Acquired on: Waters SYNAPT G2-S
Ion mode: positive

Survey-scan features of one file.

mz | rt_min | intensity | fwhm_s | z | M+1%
275.871 | 0.40 | 2.0e2 | 10 | - | -
87.941 | 0.40 | 1.6e2 | 3 | - | -
145.028 | 0.40 | 1.2e2 | 24 | - | -
242.871 | 0.41 | 1.6e2 | 10 | - | -
131.997 | 0.41 | 1.4e2 | 13 | - | -
348.053 | 0.41 | 1.2e2 | 19 | - | -
293.828 | 0.41 | 9.7e1 | 9 | - | -
170.089 | 0.45 | 2.0e2 | 9 | - | -
140.956 | 0.45 | 1.7e2 | 8 | - | -
155.966 | 0.45 | 1.6e2 | 22 | - | -
199.170 | 0.45 | 1.5e2 | 11 | - | -
259.879 | 0.45 | 1.4e2 | 30 | - | -
207.977 | 0.45 | 1.2e2 | 19 | - | -
214.906 | 0.47 | 2.8e2 | 12 | - | -
197.895 | 0.47 | 2.6e2 | 17 | - | -
318.777 | 0.47 | 1.9e2 | 14 | - | -
140.062 | 0.47 | 1.0e2 | 9 | - | -
161.088 | 0.47 | 9.2e1 | 7 | - | -
94.962 | 0.49 | 3.6e2 | 7 | - | -
295.822 | 0.49 | 2.5e2 | 28 | - | -
247.884 | 0.49 | 1.9e2 | 5 | - | -
413.242 | 0.49 | 1.6e2 | 12 | - | -
279.852 | 0.49 | 1.5e2 | 7 | - | -
319.845 | 0.49 | 1.1e2 | 6 | - | -
223.896 | 0.50 | 3.5e2 | 10 | - | -
149.899 | 0.50 | 1.9e2 | 8 | - | -
296.826 | 0.50 | 1.7e2 | 12 | - | -
196.905 | 0.52 | 1.9e2 | 16 | - | -
301.059 | 0.52 | 1.8e2 | 5 | - | -
184.916 | 0.52 | 1.4e2 | 19 | - | -
429.222 | 0.52 | 1.4e2 | 4 | - | -
97.956 | 0.52 | 1.3e2 | 21 | - | -
173.862 | 0.53 | 3.5e2 | 8 | - | -
244.855 | 0.53 | 1.5e2 | 9 | - | -
173.922 | 0.53 | 1.2e2 | 7 | - | -
174.120 | 0.53 | 1.0e2 | 10 | - | -
114.958 | 0.55 | 4.1e2 | 7 | - | -
138.957 | 0.55 | 3.2e2 | 17 | - | -
183.920 | 0.55 | 2.4e2 | 18 | - | -
142.952 | 0.55 | 2.2e2 | 9 | - | -
